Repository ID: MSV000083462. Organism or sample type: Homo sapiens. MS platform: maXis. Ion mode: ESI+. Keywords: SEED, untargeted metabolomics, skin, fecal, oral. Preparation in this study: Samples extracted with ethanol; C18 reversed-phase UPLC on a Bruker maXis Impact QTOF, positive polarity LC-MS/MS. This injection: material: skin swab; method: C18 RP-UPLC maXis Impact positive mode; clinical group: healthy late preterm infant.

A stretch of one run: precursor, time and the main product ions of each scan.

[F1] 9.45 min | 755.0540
    679.4758 44.1
    621.4393 42.1
    563.3820 100.0
    505.3420 58.4
    447.3036 90.6
    389.2544 39.6
    337.1151 63.9
    331.2109 39.6
    255.1616 38.1
    175.1367 38.1
    157.1044 67.3

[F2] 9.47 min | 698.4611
    698.4603 100.0
    675.9520 5.8
    675.4612 5.5
    401.3599 5.1
    384.3348 6.8

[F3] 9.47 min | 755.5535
    752.5293 32.1
    679.4703 35.4
    563.3798 35.8
    505.3421 31.3
    448.3002 35.8
    447.3007 51.4
    337.1094 31.3
    117.0920 100.0

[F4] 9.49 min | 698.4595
    698.4594 100.0
    675.4601 6.8
    401.3416 5.2
    384.3354 7.0
    337.1098 6.3

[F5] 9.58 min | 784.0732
    737.5174 49.6
    725.8641 42.9
    679.4679 70.1
    621.4310 35.8
    563.3778 45.3
    505.3397 94.9
    447.2961 100.0
    389.2546 92.9
    331.2131 46.9
    233.1749 47.6
    186.1254 42.5
    157.1213 34.6
    117.0902 87.0
    115.0757 40.6

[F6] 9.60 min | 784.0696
    737.5110 87.3
    725.8392 44.6
    679.4675 62.0
    621.4343 84.5
    563.3832 62.9
    505.3347 70.0
    447.2952 88.3
    389.2597 77.4
    337.1041 100.0
    313.2023 50.7
    233.1843 49.3
    186.1267 48.4
    157.1035 72.8
    117.0920 92.5

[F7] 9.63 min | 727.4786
    727.4783 100.0
    725.8400 39.9
    725.5079 37.9
    704.4760 6.8
    117.0921 11.3
    87.0433 6.6

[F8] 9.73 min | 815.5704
    815.5710 100.0
    563.3973 2.4
    337.1038 4.4
    175.1368 3.1
    117.0915 2.8

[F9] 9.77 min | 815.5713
    815.5687 100.0
    737.5203 1.8
    680.4734 1.3
    679.4723 1.3
    621.3999 1.2
    564.3871 0.9
    563.3892 1.1
    505.3430 1.2
    447.2942 2.5
    389.2577 0.9
    338.1222 0.8
    337.1180 2.7
    117.0913 1.4

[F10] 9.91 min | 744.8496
    744.8480 100.0
    438.2920 10.1
    108.0861 6.9

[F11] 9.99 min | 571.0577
    571.0592 100.0
    447.2973 5.4
    261.1418 5.4
    232.1138 7.2

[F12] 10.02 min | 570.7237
    570.7233 100.0
    249.0657 4.5
    204.0876 3.6
    174.0742 3.2
    155.0785 3.1

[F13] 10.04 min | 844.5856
    844.5906 100.0
    447.2948 1.9
    389.2498 2.4
    186.1277 2.4
    117.0943 2.5

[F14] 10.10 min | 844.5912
    844.5948 100.0
    621.4313 8.1
    563.3864 7.6
    389.2560 8.7
    337.0973 10.0

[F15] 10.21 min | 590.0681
    590.0692 100.0
    505.3365 2.0

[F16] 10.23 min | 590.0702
    590.0694 100.0
    247.0508 2.4
    233.1114 3.0
    203.0923 4.0
    174.0771 3.1

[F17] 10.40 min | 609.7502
    609.7512 100.0
    505.3360 2.6
    496.3249 1.5
    447.2994 2.4
    409.2729 1.8
    380.2563 2.4
    261.1383 2.4
    233.1815 1.7
    233.1137 1.5
    232.1097 1.9
    174.0714 1.5

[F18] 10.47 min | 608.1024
    554.3799 30.6
    447.3024 37.7
    409.7683 32.7
    409.2719 32.0
    380.2479 33.1
    249.0628 54.6
    233.1072 27.5
    232.1143 100.0
    203.0923 31.7
    175.1342 52.8
    175.0688 27.1
    174.0738 70.8
    117.0914 43.7

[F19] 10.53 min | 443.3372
    443.3376 100.0
    399.2295 8.2
    259.0409 5.1

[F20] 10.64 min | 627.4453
    625.0355 22.3
    624.0380 100.0
    621.4244 14.1
    563.3783 11.0
    496.3303 14.6
    467.8158 12.2
    447.2933 13.1
    389.2549 8.9
    371.2387 12.6
    233.1136 12.0
    232.1142 12.6
    204.0944 9.8
    203.0940 9.6
    174.0708 14.0

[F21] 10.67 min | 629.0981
    629.0994 100.0
    621.4263 2.2
    563.3852 1.3
    525.3566 1.8
    505.3434 1.6
    467.3120 1.7
    447.2954 4.0
    438.2913 2.0
    409.2716 1.9
    389.2538 3.6
    380.7501 1.3
    380.2494 1.3
    313.2051 1.6
    175.0720 1.6

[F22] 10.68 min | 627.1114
    625.3085 8.8
    625.0381 11.2
    624.3884 10.0
    624.0397 100.0
    623.0413 9.4
    621.4240 9.9
    542.0214 9.7
    505.3379 8.9
    438.2908 7.4
    380.2507 8.3
    232.1150 7.9
    203.0928 7.8
    175.1322 7.7
    174.0753 9.9

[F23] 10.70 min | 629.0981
    629.0988 100.0
    621.4209 2.2
    563.3753 1.4
    505.3370 2.3
    447.2950 2.1
    438.2873 1.8
    409.2682 2.0
    389.2528 1.4
    380.2488 2.5
    351.2222 1.1
    203.0919 1.1
    186.1247 1.2
    174.0731 1.8
    117.0910 1.6

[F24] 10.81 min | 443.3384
    443.3372 100.0
    399.2380 5.5

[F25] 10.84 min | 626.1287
    624.0363 19.6
    623.3793 3.8
    623.0350 100.0
    622.0344 9.2
    559.0185 3.1
    541.0116 10.1
    540.0088 3.5
    478.9956 2.9

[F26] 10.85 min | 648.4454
    648.4456 100.0
    621.4288 2.5
    563.3766 1.8
    467.8081 2.1
    467.3102 3.3
    447.2964 1.9
    409.2684 2.4
    389.2609 2.8
    380.2522 2.1
    338.1136 2.1
    337.1086 16.6
    174.0706 2.2
    157.1042 2.0
    117.0923 2.4

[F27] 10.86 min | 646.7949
    621.4297 22.4
    563.3824 25.2
    525.3566 21.1
    505.3380 30.9
    496.3348 17.5
    467.3148 37.1
    447.2959 25.0
    439.2941 17.7
    438.2863 29.8
    409.2681 22.9
    389.2584 27.9
    338.1101 17.4
    337.1083 100.0
    232.1197 25.1

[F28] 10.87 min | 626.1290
    624.0385 20.4
    623.3785 2.6
    623.0361 100.0
    622.0293 10.0
    559.0253 2.2
    541.0085 7.1
    540.0065 4.3
    478.9947 2.8
    117.0916 2.0

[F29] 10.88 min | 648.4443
    648.4451 100.0
    622.4265 1.4
    621.4258 2.0
    563.3894 1.8
    505.3385 2.3
    467.3103 2.1
    447.2975 3.2
    438.2914 1.4
    409.7752 1.4
    409.2725 1.3
    389.2553 1.9
    380.2452 1.5
    337.1077 10.8
    233.1122 1.3

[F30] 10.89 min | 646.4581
    621.4217 47.6
    563.3788 37.8
    505.3341 47.8
    496.3336 26.1
    467.3104 34.7
    447.2971 51.1
    438.2928 61.8
    409.2655 43.8
    389.2543 37.0
    380.2496 37.0
    342.2256 28.9
    337.1061 100.0
    232.1171 38.9
    117.0904 26.6

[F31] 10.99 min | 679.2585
    677.4044 13.5
    367.1481 9.1
    366.1410 24.6
    365.1378 100.0
    338.1184 9.5
    337.1045 49.0
    290.8784 10.0
    288.8846 8.0
    190.9019 5.8

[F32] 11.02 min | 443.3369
    443.3374 100.0

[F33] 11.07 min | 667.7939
    667.7911 100.0
    621.4533 1.8
    505.3367 3.3
    496.3298 2.5
    467.3165 2.8
    447.2914 6.1
    438.7822 2.5
    438.2967 1.9
    410.2713 1.8
    389.2525 3.0
    380.7555 2.7
    380.2454 3.4
    371.2439 2.1
    117.0900 2.3

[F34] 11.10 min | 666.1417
    663.4713 51.7
    621.4230 55.4
    563.3776 62.8
    525.8521 65.3
    505.3356 44.6
    496.3311 44.9
    467.3073 66.0
    447.2954 100.0
    438.2914 89.8
    409.2680 81.7
    389.2549 44.0
    380.2497 51.7
    233.1773 59.1
    174.0761 36.5

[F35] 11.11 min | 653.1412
    563.3901 6.8
    447.2971 5.1
    389.2497 11.6
    371.2432 5.0
    338.1068 17.7
    337.1086 100.0
    313.1989 8.8
    195.1480 5.7
    157.1221 5.7
    137.1075 6.6
    117.0918 11.4
    115.0764 6.4
    108.0847 17.8
    99.0822 6.7

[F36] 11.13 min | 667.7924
    667.7932 100.0
    621.4237 4.1
    563.3859 2.8
    506.3402 2.0
    467.3155 3.4
    447.2942 4.5
    438.7921 2.4
    438.2849 3.3
    409.7714 2.4
    409.2704 2.6
    389.2528 2.5
    380.2502 3.5
    175.1354 2.0
    117.0913 2.2

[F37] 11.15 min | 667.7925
    667.7924 100.0
    622.4185 2.1
    621.4144 2.8
    563.3842 3.1
    525.8563 2.0
    525.3532 2.0
    505.3358 4.2
    496.3332 2.3
    467.8117 2.1
    467.3133 4.4
    447.2975 3.2
    438.2907 3.1
    409.2704 2.3
    389.2516 3.1

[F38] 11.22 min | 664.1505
    563.3779 76.2
    505.3428 64.1
    496.8326 58.9
    496.3282 57.9
    467.8125 52.4
    467.3126 77.0
    447.2933 87.1
    438.2916 98.0
    409.7725 66.8
    409.2709 100.0
    389.2544 79.3
    380.7495 53.6
    380.2521 55.7
    351.2288 61.7

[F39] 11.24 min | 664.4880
    621.4213 41.7
    563.3807 44.0
    505.3399 61.6
    496.8328 48.4
    496.3351 58.3
    467.8149 43.2
    467.3067 100.0
    447.2964 86.8
    438.2890 88.6
    409.7682 64.1
    409.2672 57.0
    389.2554 71.7
    380.2501 41.2
    351.2255 42.2

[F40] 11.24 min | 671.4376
    669.9351 2.4
    669.1218 8.1
    668.7971 16.6
    668.4607 69.8
    668.1256 100.0
    667.9848 2.3
    667.7941 90.4
    667.4573 7.6
    505.3387 2.1
    307.1056 2.9
    286.8841 3.2

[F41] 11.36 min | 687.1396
    687.1373 100.0
    679.4648 4.9
    621.4172 4.0
    563.3745 3.2
    525.3486 2.7
    505.3328 3.8
    496.8299 2.7
    496.3278 3.1
    467.3140 4.8
    447.2952 5.2
    438.2870 3.8
    409.2689 4.3
    389.2578 4.3
    380.2438 4.1

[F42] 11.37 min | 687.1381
    687.1379 100.0
    679.4595 4.6
    563.3801 3.3
    525.8565 2.4
    505.3342 2.6
    496.3283 4.0
    467.8135 2.4
    467.3127 5.2
    447.2955 2.5
    438.7982 2.3
    438.2820 4.0
    380.2492 4.7
    337.1079 3.5
    273.1900 2.7

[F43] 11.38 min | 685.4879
    679.4579 45.5
    621.4236 43.2
    563.3745 41.6
    525.3570 46.5
    505.3384 50.0
    496.3294 39.9
    467.3103 100.0
    447.2913 45.1
    438.2936 48.1
    409.7653 43.2
    409.2711 42.5
    389.2561 49.8
    380.2469 49.3
    215.1443 38.3

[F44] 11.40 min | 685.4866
    679.4635 73.4
    621.4216 100.0
    563.3802 47.6
    525.3574 63.0
    505.3401 57.5
    496.3352 88.6
    467.8098 76.6
    467.3103 90.4
    447.2924 93.4
    438.2886 75.0
    409.2707 55.3
    389.2533 69.7
    380.2486 73.9
    117.0915 52.6

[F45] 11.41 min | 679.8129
    677.4221 16.7
    505.3376 21.1
    496.3297 13.0
    467.3138 29.6
    447.2953 24.7
    438.7950 15.3
    438.2885 22.7
    409.2691 14.4
    380.2453 14.5
    366.1418 30.8
    365.1393 100.0
    351.2298 14.2
    337.1059 73.6
    117.0908 13.2

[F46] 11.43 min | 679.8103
    505.3401 16.8
    496.3347 13.6
    467.3125 17.4
    447.2968 17.8
    438.2882 24.8
    409.7734 12.8
    409.2701 25.6
    389.2568 18.5
    380.2474 19.6
    366.1414 24.8
    365.1382 100.0
    351.2254 13.8
    337.1052 55.4
    117.0914 13.8

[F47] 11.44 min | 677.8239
    554.3803 11.0
    496.3279 16.3
    467.8099 10.4
    467.3102 27.3
    447.2937 14.1
    438.2906 25.9
    409.7734 13.5
    409.2691 19.2
    380.2482 10.4
    366.1500 12.2
    365.1382 100.0
    337.1068 41.2
    175.1354 12.9
    117.0920 10.3

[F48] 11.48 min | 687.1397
    687.1398 100.0
    679.4641 4.3
    621.4212 3.3
    563.3762 2.1
    505.3371 4.3
    496.3345 4.9
    467.3089 3.6
    447.2947 3.0
    438.7909 2.3
    438.2904 5.0
    409.2680 5.9
    389.2519 3.3
    380.2505 2.5
    117.0911 2.7

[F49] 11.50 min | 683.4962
    679.4665 61.0
    563.3790 49.9
    525.3531 53.6
    496.8308 45.1
    496.3340 56.7
    467.8113 71.5
    467.3133 50.8
    447.2916 54.1
    438.2892 100.0
    409.7682 42.5
    409.2721 65.4
    389.2530 47.9
    380.2496 48.9
    117.0917 46.5

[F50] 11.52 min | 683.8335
    679.4645 72.1
    621.4168 70.9
    563.3839 48.0
    525.3538 54.3
    505.3330 64.2
    496.8406 50.7
    496.3292 57.0
    467.3103 100.0
    447.2969 75.8
    438.7905 49.8
    438.2903 78.0
    409.2661 78.9
    389.2525 79.9
    380.2501 60.7

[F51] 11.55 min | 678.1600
    621.4192 9.7
    525.3513 11.5
    496.3344 9.0
    467.3113 17.2
    447.2966 22.4
    438.2887 14.1
    409.2699 17.0
    380.2466 14.8
    366.1395 14.6
    365.1381 100.0
    338.1123 9.6
    337.1067 57.3
    233.1778 13.4
    117.0904 11.8

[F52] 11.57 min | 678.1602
    554.3730 8.5
    525.3529 8.4
    496.3293 15.6
    467.3085 17.6
    447.2935 13.2
    438.2909 25.4
    409.2686 16.1
    389.2506 7.5
    380.2472 10.0
    366.1372 13.9
    365.1375 100.0
    351.2250 10.8
    337.1067 33.2
    117.0913 8.2

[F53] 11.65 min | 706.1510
    706.1513 100.0
    679.4609 5.1
    621.4227 6.5
    505.3372 4.7
    496.3342 7.4
    467.3138 7.2
    447.2947 6.4
    438.7910 5.1
    438.2916 7.3
    409.2690 7.6
    389.2511 3.8
    366.1423 10.2
    365.1378 40.3
    175.1355 5.7

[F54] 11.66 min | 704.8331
    679.4616 23.0
    621.4227 10.5
    583.3891 10.6
    525.3470 13.5
    505.3360 13.4
    447.2914 24.7
    438.2869 14.8
    409.2668 19.8
    389.2539 19.1
    380.2477 17.9
    366.1440 24.6
    365.1367 100.0
    215.1457 12.4
    117.0893 14.6

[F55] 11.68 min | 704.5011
    679.4654 20.4
    554.3713 16.4
    525.3558 19.1
    505.3390 17.8
    496.3287 16.0
    467.3141 16.9
    447.2951 18.9
    438.2846 22.1
    409.2697 34.0
    389.2517 20.5
    380.2539 12.1
    366.1392 12.5
    365.1385 100.0
    342.2221 16.1

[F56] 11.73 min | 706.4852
    706.4855 100.0
    679.4680 3.8
    621.4127 3.1
    563.3759 3.1
    505.3402 3.3
    496.3347 4.4
    467.3088 4.9
    447.2965 4.9
    438.2891 4.5
    409.2697 5.9
    389.2503 3.7
    380.2461 3.5
    365.1382 11.9
    117.0908 3.3

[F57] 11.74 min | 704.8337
    679.4675 44.9
    621.4233 48.6
    554.3710 29.6
    505.3346 40.3
    496.3314 46.6
    467.3126 51.3
    447.2933 47.5
    438.2874 36.9
    409.7688 31.3
    409.2696 68.1
    389.2535 41.7
    380.2476 25.8
    365.1377 100.0
    186.1262 26.0

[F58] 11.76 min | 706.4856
    706.4871 100.0
    679.4674 3.5
    621.4214 3.2
    563.3722 3.4
    525.3503 3.1
    505.3375 3.5
    496.3323 4.2
    467.3124 3.4
    447.2936 5.2
    438.2883 7.0
    409.2696 3.6
    389.2531 3.5
    380.2433 4.1
    365.1378 10.3

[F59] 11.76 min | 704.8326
    679.4603 35.3
    621.4316 28.8
    525.3502 46.5
    505.3350 31.2
    496.3298 31.3
    467.8145 28.7
    467.3091 54.2
    447.2953 43.6
    438.7913 33.3
    438.2891 50.5
    409.7737 42.1
    409.2681 47.8
    380.2462 35.2
    365.1374 100.0

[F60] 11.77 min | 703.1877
    679.4689 47.6
    621.4196 68.4
    563.3754 38.6
    505.3350 51.6
    496.3292 58.4
    467.8092 36.9
    467.3101 76.3
    447.2964 56.7
    438.7893 47.0
    438.2912 100.0
    409.2642 48.0
    389.2528 48.7
    380.2495 40.0
    365.1369 57.6

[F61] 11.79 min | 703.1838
    621.4193 42.5
    563.3798 42.2
    554.3749 41.3
    525.3580 39.5
    505.3362 61.2
    496.3300 55.8
    467.3104 100.0
    447.2932 52.8
    438.2882 85.5
    409.2683 61.7
    389.2539 49.3
    380.2485 54.0
    365.1368 75.9
    117.0921 40.8

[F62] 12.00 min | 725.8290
    725.8311 100.0
    679.4623 4.9
    496.3328 3.9
    438.2878 4.1
    409.7747 4.1
    409.2656 5.7
    389.2510 3.9
    174.0742 3.5

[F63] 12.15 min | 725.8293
    725.8309 100.0
    706.1418 2.2
    438.2858 2.1
    371.2387 1.8
    320.8612 1.9
    252.8756 1.6
    158.9638 1.6

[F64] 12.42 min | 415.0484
    284.0273 5.2
    283.0267 30.4
    265.0147 5.4
    257.0090 4.4
    238.9996 17.3
    230.9949 6.7
    212.9859 13.8
    195.0092 9.3
    168.9956 7.5
    150.9842 11.3
    150.0642 13.4
    149.0595 100.0
    106.0367 5.0
    105.0325 28.5

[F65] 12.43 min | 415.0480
    284.0274 2.9
    283.0275 24.4
    265.0146 3.7
    239.0019 14.1
    230.9955 3.3
    220.9898 3.0
    212.9841 12.1
    195.0111 5.6
    177.0000 3.1
    168.9947 4.9
    150.9839 10.6
    150.0629 9.0
    149.0592 100.0
    105.0336 35.3
